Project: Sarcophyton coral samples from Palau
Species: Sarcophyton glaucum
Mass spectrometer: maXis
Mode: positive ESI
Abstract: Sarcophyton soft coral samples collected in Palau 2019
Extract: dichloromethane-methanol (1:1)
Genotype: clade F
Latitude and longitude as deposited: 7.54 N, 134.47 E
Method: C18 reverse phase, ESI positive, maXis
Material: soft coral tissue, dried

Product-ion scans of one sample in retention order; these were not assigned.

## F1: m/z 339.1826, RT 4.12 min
339.1839 100 | 337.1604 9 | 227.0635 7 | 199.0929 8 | 185.1109 13 | 175.0916 11 | 173.1105 9 | 167.0460 10 | 165.1091 7 | 163.0868 12 | 159.0934 16 | 155.0562 9 | 143.0608 10 | 135.0539 13 | 133.0729 11 | 132.0602 9 | 131.0570 14 | 121.0739 12 | 109.0700 10 | 109.0338 9 | 107.0550 12 | 105.0378 16

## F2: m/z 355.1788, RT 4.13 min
355.1779 100 | 353.1606 3 | 325.1695 3 | 297.1297 3 | 270.1088 4 | 242.1086 3 | 202.0775 8 | 175.0878 3 | 159.0957 3 | 159.0542 3 | 157.0766 3 | 147.0495 3 | 145.0746 5 | 143.0591 4 | 137.0695 3 | 134.0062 13 | 133.0732 6 | 131.0597 4 | 129.0417 3 | 121.0714 4 | 119.0550 5 | 107.0518 3

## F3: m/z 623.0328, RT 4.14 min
623.0313 100 | 558.0154 26 | 541.0057 9 | 540.0029 81 | 478.9852 4 | 477.9853 32 | 475.9893 19 | 457.9798 4 | 455.9830 16 | 415.9675 10 | 413.9703 12 | 395.9620 4 | 393.9636 17 | 353.9465 4 | 351.9503 5 | 331.9428 8 | 289.9311 5

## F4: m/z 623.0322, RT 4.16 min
623.0317 100 | 558.0152 25 | 541.0065 9 | 540.0042 80 | 477.9843 31 | 475.9894 14 | 457.9753 4 | 455.9826 17 | 415.9653 10 | 413.9697 11 | 393.9619 14 | 351.9493 6 | 331.9409 7

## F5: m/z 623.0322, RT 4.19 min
623.0320 100 | 558.0159 21 | 541.0059 9 | 540.0032 74 | 477.9859 26 | 475.9902 14 | 457.9778 5 | 455.9821 13 | 415.9657 9 | 413.9705 8 | 393.9645 15 | 353.9465 3 | 351.9513 7 | 331.9429 7 | 291.9254 4 | 289.9313 5

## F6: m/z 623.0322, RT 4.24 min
623.0328 100 | 621.4182 7 | 558.0150 30 | 541.0049 8 | 540.0040 85 | 478.9839 4 | 477.9858 33 | 475.9909 21 | 457.9757 5 | 455.9827 18 | 415.9656 11 | 413.9706 12 | 395.9576 5 | 393.9637 17 | 352.9331 4 | 351.9507 10 | 331.9431 9 | 311.9373 4 | 290.9138 4 | 289.9295 6 | 287.9359 5 | 269.9225 4

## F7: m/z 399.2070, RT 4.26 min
399.2066 100 | 397.1898 83 | 383.2115 14 | 353.1607 6 | 341.1974 11 | 339.1824 43 | 337.1667 15 | 323.1855 16 | 321.1675 5 | 169.0784 5 | 167.0471 28 | 166.0354 9 | 165.0300 25 | 159.0878 7 | 157.0770 5 | 147.0532 10 | 145.0758 5 | 133.0773 5 | 119.0567 9 | 109.0712 5 | 93.0343 6 | 91.0202 6

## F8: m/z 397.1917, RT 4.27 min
397.1913 100 | 381.1966 9 | 355.1784 7 | 351.1622 7 | 339.1815 20 | 338.1730 5 | 337.1673 15 | 321.1715 6 | 256.0905 5 | 175.0539 6 | 171.0947 6 | 168.0515 5 | 167.0468 23 | 165.0305 50 | 161.0739 5 | 135.0169 5 | 131.0596 7 | 121.0736 6 | 107.0538 5 | 105.0379 5 | 95.0531 5 | 93.0378 5

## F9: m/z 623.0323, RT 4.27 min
623.0316 100 | 621.4188 6 | 559.0184 4 | 558.0135 25 | 541.0070 11 | 540.0038 81 | 477.9848 29 | 475.9888 18 | 457.9801 5 | 455.9818 12 | 415.9693 10 | 413.9698 9 | 393.9643 16 | 351.9514 6 | 331.9435 9 | 289.9291 5 | 269.9216 4

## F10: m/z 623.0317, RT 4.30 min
623.0321 100 | 559.0195 4 | 558.0149 26 | 541.0081 11 | 540.0044 84 | 478.9904 4 | 477.9854 31 | 475.9895 16 | 455.9826 15 | 415.9661 10 | 413.9712 10 | 395.9586 5 | 393.9620 15 | 373.9561 4 | 351.9500 7 | 331.9426 9 | 289.9299 6 | 125.9630 4

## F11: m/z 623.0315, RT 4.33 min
623.0312 100 | 558.0147 25 | 541.0065 8 | 540.0035 80 | 478.9799 3 | 477.9854 28 | 475.9896 16 | 457.9793 4 | 455.9839 13 | 415.9653 9 | 413.9710 12 | 395.9567 4 | 393.9634 16 | 353.9456 4 | 351.9503 6 | 331.9419 9 | 289.9315 7

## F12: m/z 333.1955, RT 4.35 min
187.0900 98 | 175.0901 59 | 169.0780 65 | 161.0725 54 | 159.0930 80 | 157.0762 42 | 149.0706 92 | 147.0548 71 | 145.0749 70 | 143.0594 38 | 135.0535 100 | 133.0739 74 | 131.0576 90 | 123.0157 37 | 121.0361 40 | 119.0570 60 | 109.0341 68 | 107.0551 64 | 105.0390 66 | 99.0116 38 | 95.0168 53 | 93.0369 48

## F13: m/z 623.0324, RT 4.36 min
623.0307 100 | 558.0153 24 | 541.0084 10 | 540.0041 84 | 477.9837 32 | 475.9894 17 | 457.9793 5 | 455.9843 14 | 415.9660 11 | 413.9698 13 | 395.9600 4 | 393.9636 16 | 351.9501 7 | 331.9435 9 | 289.9310 4

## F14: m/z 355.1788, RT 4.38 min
355.1784 100 | 353.1629 13 | 339.1845 5 | 197.1120 6 | 195.0962 3 | 173.1090 4 | 171.0943 3 | 169.0798 5 | 157.0771 6 | 155.0616 3 | 145.0744 8 | 143.0596 4 | 135.0893 4 | 133.0729 7 | 131.0579 5 | 130.9743 4 | 121.0721 3 | 119.0566 9 | 107.0540 6 | 105.0388 8 | 95.0515 3 | 93.0389 4

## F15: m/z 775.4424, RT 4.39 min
401.2162 7 | 400.2104 26 | 399.2067 100 | 397.1908 11 | 381.1960 6 | 339.1828 16 | 321.1706 4

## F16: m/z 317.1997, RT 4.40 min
211.1297 45 | 197.1120 63 | 183.0948 63 | 177.0692 43 | 171.0944 72 | 169.0781 63 | 163.0520 87 | 161.0721 44 | 159.0930 57 | 157.0769 78 | 147.0910 64 | 145.0751 100 | 143.0602 67 | 135.0533 46 | 133.0741 98 | 131.0580 76 | 121.0730 50 | 119.0563 85 | 107.0547 70 | 105.0386 81 | 93.0365 67 | 91.0208 52

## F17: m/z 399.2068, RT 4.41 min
399.2076 54 | 397.1884 11 | 381.1956 8 | 341.1951 6 | 340.1858 24 | 339.1829 100 | 321.1705 8

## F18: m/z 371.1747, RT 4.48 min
371.1742 82 | 369.1950 100 | 327.1775 21 | 299.1503 21 | 283.1177 71 | 279.1577 20 | 214.0739 18 | 213.0722 47 | 199.0527 100 | 195.0967 18 | 186.0436 55 | 185.1119 20 | 161.0721 28 | 145.0775 21 | 133.0742 31 | 121.0719 20 | 119.0578 23 | 109.0347 23 | 107.0551 34 | 105.0395 23 | 95.0521 22 | 93.0375 25

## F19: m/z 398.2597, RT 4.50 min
392.1737 13 | 391.1720 66 | 374.1652 21 | 373.1602 87 | 356.1540 12 | 355.1494 78 | 340.1849 31 | 339.1836 100 | 337.1632 16 | 337.1414 14 | 329.1685 25 | 311.1556 18 | 300.2771 25 | 282.2648 36 | 281.1737 12 | 264.2522 16 | 183.0980 20 | 161.0720 12 | 147.0918 13 | 145.0768 23 | 131.0580 13 | 119.0564 16

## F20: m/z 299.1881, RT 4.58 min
299.1885 56 | 281.1763 100 | 253.1794 75 | 241.1418 47 | 239.1275 57 | 211.1288 62 | 197.1117 63 | 183.0950 72 | 177.0686 58 | 171.0935 64 | 169.0781 69 | 161.0734 49 | 159.0930 70 | 157.0771 74 | 147.0910 55 | 145.0756 92 | 143.0592 53 | 133.0743 64 | 131.0583 53 | 119.0569 74 | 105.0382 62 | 93.0367 47

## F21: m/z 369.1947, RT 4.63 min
369.1940 100 | 367.1758 3 | 339.1813 3 | 327.1857 2 | 199.1265 3 | 177.0712 2 | 163.0504 3 | 161.1079 4 | 159.0908 3 | 157.0761 3 | 155.0645 3 | 151.0860 4 | 147.0898 2 | 145.0759 5 | 143.0600 3 | 137.0683 3 | 135.0536 3 | 131.0575 3 | 121.0339 2 | 119.0553 3 | 109.0344 3 | 93.0371 3

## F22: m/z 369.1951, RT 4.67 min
369.1940 100 | 367.1784 9 | 357.1661 13 | 331.1879 16 | 313.1711 9 | 201.1419 6 | 171.0943 8 | 165.0678 20 | 159.0113 6 | 157.0772 6 | 151.0838 7 | 149.0712 5 | 147.0899 6 | 145.0768 7 | 140.9964 8 | 135.0906 6 | 133.0750 8 | 121.0716 16 | 119.0550 6 | 107.0560 8 | 105.0405 10 | 93.0372 16

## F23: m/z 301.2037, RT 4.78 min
301.2041 100 | 185.1118 44 | 175.0904 46 | 171.0940 58 | 163.0876 59 | 161.0724 37 | 159.0926 66 | 157.0772 55 | 147.0917 41 | 147.0562 32 | 145.0750 59 | 143.0595 69 | 135.0528 30 | 133.0741 54 | 131.0585 56 | 121.0725 44 | 119.0564 60 | 107.0548 68 | 105.0394 69 | 95.0529 30 | 93.0365 35 | 91.0209 28

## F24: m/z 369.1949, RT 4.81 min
369.1955 100 | 367.1850 3 | 341.1642 2 | 337.1639 1 | 239.1179 1 | 202.0879 1 | 201.1073 1 | 185.1109 1 | 167.0549 1 | 165.0711 3 | 161.1111 1 | 161.0710 2 | 157.0732 1 | 149.0707 2 | 145.0746 2 | 133.0724 2 | 121.0712 2 | 119.0559 2 | 109.0337 2 | 105.0397 2 | 95.0505 2 | 93.0378 3

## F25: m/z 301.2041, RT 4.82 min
301.2031 62 | 175.0897 66 | 173.1100 40 | 171.0943 52 | 163.0887 40 | 161.0722 47 | 159.0929 58 | 157.0770 53 | 149.0709 43 | 147.0910 43 | 145.0750 100 | 143.0594 66 | 135.0903 37 | 135.0546 35 | 133.0735 55 | 131.0583 49 | 121.0723 39 | 119.0567 78 | 109.0337 38 | 107.0551 63 | 105.0388 88 | 93.0364 42

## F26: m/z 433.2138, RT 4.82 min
433.2141 100 | 405.2203 1 | 401.1866 1 | 389.2202 1 | 384.1816 1 | 383.1747 2 | 373.1918 1 | 372.2141 2 | 371.2106 13 | 358.1979 2 | 357.1942 10 | 353.1976 1 | 352.3107 2 | 299.1912 1 | 281.1729 1 | 207.0799 1 | 183.0965 1

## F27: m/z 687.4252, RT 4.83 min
373.1899 11 | 371.2083 12 | 370.1984 23 | 369.1953 100 | 341.1985 5

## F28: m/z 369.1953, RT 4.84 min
369.1949 100 | 367.1844 1 | 337.1664 2 | 331.1825 1 | 165.0681 1 | 161.0726 1 | 105.0405 1

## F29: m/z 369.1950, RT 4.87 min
369.1949 100 | 367.1812 1 | 357.1725 1 | 339.1833 1 | 338.1678 1 | 337.1649 2 | 311.1544 1 | 217.0632 1 | 200.1311 1 | 195.0876 1 | 175.0886 1 | 165.0678 1 | 164.0637 1 | 163.0492 1 | 161.1087 1 | 133.0740 1 | 131.0571 1 | 119.0559 1 | 109.0693 1 | 107.0542 1 | 95.0524 1 | 81.0344 1

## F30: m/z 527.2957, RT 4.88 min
527.2953 100 | 525.2794 3 | 469.2823 2 | 468.2755 9 | 467.2727 32

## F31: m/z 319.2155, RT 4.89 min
301.2048 52 | 199.1278 50 | 185.1104 49 | 175.0890 50 | 173.1097 69 | 171.0938 65 | 163.0884 73 | 161.0724 54 | 159.0922 89 | 157.0765 84 | 147.0918 98 | 147.0550 52 | 145.0759 98 | 143.0595 100 | 135.0899 56 | 133.0741 80 | 131.0579 69 | 121.0723 55 | 119.0566 99 | 107.0543 82 | 105.0387 97 | 93.0371 56

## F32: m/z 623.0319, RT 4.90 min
623.0323 100 | 558.0164 23 | 541.0076 12 | 540.0044 76 | 477.9857 31 | 475.9877 15 | 457.9804 4 | 455.9821 12 | 415.9651 12 | 413.9692 12 | 393.9639 14 | 373.9546 4 | 353.9462 4 | 351.9496 5 | 331.9449 9 | 291.9267 4 | 289.9309 4

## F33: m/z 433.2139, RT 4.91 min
433.2160 100 | 413.3361 13 | 396.3283 14 | 395.3251 39 | 377.3138 18 | 371.2108 19 | 370.2639 25 | 357.1924 14 | 269.1783 13 | 225.1461 12 | 185.1109 14 | 175.0906 16 | 173.1103 16 | 173.0730 12 | 161.1091 19 | 159.0931 21 | 157.0769 23 | 149.1081 12 | 147.0915 21 | 145.0742 24 | 135.0895 11 | 95.0516 13

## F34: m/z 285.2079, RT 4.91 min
285.2085 74 | 173.1105 47 | 171.0933 53 | 169.0777 40 | 161.1082 50 | 161.0717 44 | 159.0928 73 | 157.0767 67 | 147.0907 73 | 145.0751 84 | 143.0590 41 | 133.0742 95 | 131.0580 74 | 121.0725 57 | 119.0564 98 | 109.0709 56 | 107.0541 82 | 105.0383 100 | 95.0513 55 | 93.0368 63 | 91.0215 41 | 81.0349 54

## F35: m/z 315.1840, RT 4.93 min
183.0952 47 | 177.0689 79 | 175.0883 43 | 173.1100 55 | 171.0934 74 | 169.0777 58 | 163.0518 75 | 161.0722 49 | 159.0930 58 | 159.0570 47 | 157.0777 97 | 147.0905 57 | 147.0552 54 | 145.0753 95 | 143.0591 68 | 135.0538 46 | 133.0740 96 | 131.0586 64 | 119.0566 99 | 107.0551 100 | 105.0389 72 | 93.0368 52

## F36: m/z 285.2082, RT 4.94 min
285.2082 51 | 211.1306 31 | 185.1100 43 | 171.0933 37 | 169.0795 40 | 161.1093 43 | 161.0721 35 | 159.0925 77 | 157.0763 44 | 147.0909 39 | 145.0749 74 | 143.0587 40 | 133.0734 45 | 131.0576 50 | 121.0726 52 | 119.0557 83 | 109.0334 33 | 107.0557 100 | 105.0393 54 | 95.0530 41 | 93.0360 52 | 81.0355 44

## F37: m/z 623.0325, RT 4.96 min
623.0311 100 | 558.0155 24 | 541.0086 8 | 540.0031 73 | 477.9850 28 | 475.9913 16 | 457.9803 4 | 455.9845 15 | 415.9657 9 | 413.9705 10 | 393.9644 19 | 351.9494 8 | 331.9442 9 | 311.9362 4 | 289.9305 8 | 269.9235 4

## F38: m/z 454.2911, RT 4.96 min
454.2911 61 | 391.2937 20 | 390.2905 100 | 374.2970 10 | 319.2504 10 | 290.2456 5 | 152.0425 5 | 121.0337 5

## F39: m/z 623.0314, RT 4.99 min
623.0320 100 | 558.0146 23 | 541.0056 9 | 540.0046 78 | 477.9845 29 | 475.9901 16 | 457.9763 6 | 455.9826 15 | 415.9640 9 | 413.9704 9 | 395.9619 4 | 393.9631 16 | 351.9513 5 | 331.9449 10 | 289.9294 5 | 269.9233 4

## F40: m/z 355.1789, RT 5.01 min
355.1792 100 | 353.1980 2 | 339.1535 1 | 315.1859 2 | 311.1858 1 | 203.0866 2 | 199.1278 2 | 173.1079 2 | 173.0682 2 | 169.0760 2 | 160.0965 2 | 159.0940 3 | 157.0789 3 | 155.0611 2 | 147.0928 2 | 143.0588 2 | 133.0736 2 | 131.0567 2 | 107.0566 2 | 105.0388 2 | 95.0539 2 | 84.9260 1

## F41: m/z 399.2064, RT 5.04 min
399.2065 85 | 397.1904 8 | 341.1995 8 | 340.1840 21 | 339.1826 100 | 337.1652 6

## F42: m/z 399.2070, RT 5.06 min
399.2069 87 | 397.1913 14 | 357.1980 4 | 342.2002 4 | 341.1969 24 | 340.1880 20 | 339.1830 100 | 337.1673 8 | 143.0607 6

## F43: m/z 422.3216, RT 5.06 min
217.1781 4 | 203.1618 4 | 191.1586 4 | 163.1249 8 | 151.0544 8 | 150.0524 100 | 149.1074 17 | 135.0891 9 | 123.0883 6 | 121.0710 6 | 109.0709 9 | 107.0542 10 | 95.0528 6 | 93.0368 5 | 81.0346 5

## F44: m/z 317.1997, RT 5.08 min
175.0896 39 | 173.1105 47 | 171.0934 65 | 161.0724 46 | 159.0924 79 | 159.0565 44 | 157.0770 100 | 149.0705 45 | 147.0915 56 | 147.0544 56 | 145.0752 92 | 143.0587 73 | 135.0529 42 | 133.0743 57 | 131.0580 74 | 121.0728 49 | 119.0567 83 | 107.0548 68 | 105.0386 82 | 95.0536 40 | 93.0365 60 | 81.0345 44

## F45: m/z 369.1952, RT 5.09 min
369.1951 100 | 367.1776 3 | 325.1217 3 | 229.1402 4 | 190.0570 3 | 189.1002 3 | 188.0785 3 | 187.0912 4 | 183.0912 3 | 165.0680 4 | 151.0871 4 | 149.0715 3 | 147.0880 5 | 145.0764 6 | 144.0643 3 | 133.0755 5 | 131.0580 4 | 123.0541 4 | 121.0722 7 | 119.0542 6 | 104.0750 3 | 95.0547 4

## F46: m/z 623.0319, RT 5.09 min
623.0313 100 | 558.0145 23 | 541.0070 10 | 540.0035 76 | 477.9857 26 | 475.9890 17 | 455.9836 14 | 415.9671 9 | 413.9710 12 | 393.9635 18 | 373.9551 4 | 351.9497 6 | 331.9432 9 | 289.9296 5

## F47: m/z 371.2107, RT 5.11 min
371.2104 100 | 369.1949 17 | 311.1910 1 | 247.9267 1 | 229.1039 1 | 203.0474 1 | 199.1290 1 | 185.0727 1 | 173.1100 2 | 161.1084 1 | 157.0771 1 | 149.1086 2 | 145.0764 1 | 139.0485 1 | 130.9771 1 | 121.0350 1 | 119.0568 1 | 107.0547 2 | 106.0417 1 | 105.0377 2 | 93.0370 2 | 84.9941 2

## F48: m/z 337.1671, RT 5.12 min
337.1668 100 | 250.9231 4 | 225.1420 4 | 187.1260 7 | 185.1144 4 | 175.0919 4 | 165.0706 4 | 161.0678 5 | 159.0898 7 | 158.9044 4 | 151.0897 4 | 147.0913 6 | 146.0747 3 | 145.0760 8 | 144.0652 4 | 133.0743 7 | 119.0559 4 | 107.0558 5 | 105.0399 4 | 93.0387 6 | 91.0213 4 | 84.9244 4

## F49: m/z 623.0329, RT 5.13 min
623.0317 100 | 558.0147 26 | 541.0062 10 | 540.0045 85 | 477.9861 32 | 475.9910 18 | 457.9776 5 | 455.9814 15 | 415.9673 11 | 413.9716 11 | 393.9631 15 | 351.9508 6 | 331.9422 9 | 307.1405 5 | 289.9306 5

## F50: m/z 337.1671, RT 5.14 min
337.1665 100 | 335.2090 2 | 189.1105 2 | 183.0956 2 | 173.1079 2 | 165.0672 3 | 159.0922 3 | 157.0759 3 | 156.0697 2 | 147.0887 3 | 137.0368 2 | 135.0527 2 | 133.0753 3 | 131.0593 2 | 129.0424 2 | 125.0667 2 | 121.0746 2 | 117.0424 2 | 109.0749 2 | 105.0372 2 | 95.0549 2 | 81.0345 3

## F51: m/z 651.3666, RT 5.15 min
341.1981 4 | 340.1854 5 | 339.1827 41 | 338.1709 20 | 337.1670 100

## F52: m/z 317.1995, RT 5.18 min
317.1993 48 | 175.0885 65 | 173.1100 62 | 171.0941 69 | 163.0883 52 | 163.0514 56 | 161.0724 66 | 159.0923 81 | 157.0765 86 | 149.0704 57 | 147.0911 73 | 147.0547 46 | 145.0749 97 | 143.0598 66 | 135.0538 48 | 133.0740 100 | 131.0579 77 | 119.0564 100 | 109.0339 60 | 107.0542 68 | 105.0390 79 | 95.0519 46

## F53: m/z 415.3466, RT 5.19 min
415.3503 5 | 398.3200 8 | 397.3351 7 | 380.3096 8 | 379.3236 11 | 361.3099 7 | 158.0565 8 | 141.0402 6 | 133.0704 11 | 116.0413 37 | 115.0572 100 | 70.0280 18

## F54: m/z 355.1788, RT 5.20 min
355.1783 100 | 339.1546 3 | 337.3084 3 | 298.1425 2 | 227.1266 3 | 199.0902 2 | 185.1105 3 | 175.1249 3 | 175.0546 3 | 173.0727 3 | 171.0924 4 | 170.0846 3 | 163.0876 3 | 157.0785 2 | 155.0624 2 | 145.0760 4 | 141.0471 3 | 133.0391 2 | 131.0576 5 | 119.0555 3 | 93.0358 5 | 67.0172 3

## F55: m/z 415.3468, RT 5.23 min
415.3502 5 | 413.2256 5 | 397.3380 7 | 380.3090 13 | 379.3258 7 | 355.2141 8 | 355.1799 7 | 339.1497 6 | 173.1101 4 | 158.0571 9 | 141.0387 7 | 133.0714 12 | 116.0411 38 | 115.0569 100 | 113.0416 4 | 107.0535 5 | 97.0433 5 | 70.0277 18

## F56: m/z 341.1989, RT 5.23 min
341.1992 100 | 339.1823 36 | 237.1478 2 | 195.0929 4 | 171.0941 3 | 161.1084 3 | 161.0704 2 | 157.0754 2 | 149.0719 2 | 147.0900 2 | 145.0780 3 | 134.0696 3 | 133.0733 5 | 131.0574 7 | 129.0408 4 | 121.0738 3 | 119.0584 3 | 107.0566 4 | 105.0381 4 | 98.9411 2 | 93.0363 2 | 79.0177 3

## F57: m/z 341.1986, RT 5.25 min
341.1990 100 | 339.1826 70 | 301.1678 3 | 227.1712 4 | 209.1137 3 | 199.1288 4 | 195.0972 4 | 175.1267 3 | 173.1102 3 | 171.0928 3 | 169.0778 5 | 147.0903 4 | 145.0764 8 | 135.0881 3 | 135.0530 5 | 131.0580 7 | 121.0698 4 | 119.0580 8 | 117.0426 3 | 107.0535 4 | 105.0387 7 | 81.0378 3

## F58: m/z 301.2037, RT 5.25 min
175.0892 60 | 173.1103 38 | 171.0948 48 | 163.0876 56 | 161.0722 48 | 159.0930 100 | 157.0768 75 | 149.0711 40 | 147.0911 68 | 145.0751 83 | 143.0594 51 | 133.0740 49 | 131.0579 92 | 121.0721 55 | 119.0555 60 | 117.0405 59 | 107.0548 68 | 105.0387 77 | 95.0527 57 | 93.0368 54 | 91.0211 65 | 81.0343 38

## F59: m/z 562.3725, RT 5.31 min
562.3724 100 | 178.0857 10 | 133.0759 3 | 132.0745 24 | 105.0793 5 | 104.0755 71

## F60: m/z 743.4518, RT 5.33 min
387.2431 6 | 385.2250 15 | 384.2156 27 | 383.2117 100 | 382.1950 5 | 381.1945 15

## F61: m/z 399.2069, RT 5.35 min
399.2065 100 | 397.1890 3 | 341.1981 3 | 340.1891 4 | 339.1829 25 | 338.1739 1 | 199.1290 1 | 187.1254 1 | 173.1073 1 | 157.0777 4 | 145.0765 1 | 143.0611 1 | 133.0726 1 | 131.0586 1 | 121.0723 1 | 119.0555 2 | 109.0701 1 | 107.0530 1 | 105.0387 1 | 95.0521 1

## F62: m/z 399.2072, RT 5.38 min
399.2063 100 | 397.1867 1 | 381.1954 1 | 357.2003 1 | 341.1991 3 | 340.1891 5 | 339.1814 26 | 338.1734 3 | 199.1252 1 | 185.1131 1 | 159.0936 2 | 157.0781 1 | 147.0905 1 | 143.0581 1 | 131.0592 2 | 121.0733 1 | 119.0553 1 | 107.0554 1 | 105.0379 1

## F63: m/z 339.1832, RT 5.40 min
339.1833 100 | 337.1671 42 | 323.1839 5 | 298.2612 5 | 295.1962 5 | 225.1073 8 | 215.0352 5 | 211.0943 6 | 177.0692 5 | 163.0506 5 | 149.1074 7 | 135.0883 5 | 135.0560 6 | 133.0777 7 | 131.0576 6 | 129.0392 7 | 125.0682 5 | 119.0583 8 | 107.0531 9 | 105.0374 4 | 95.0520 12 | 81.0341 4
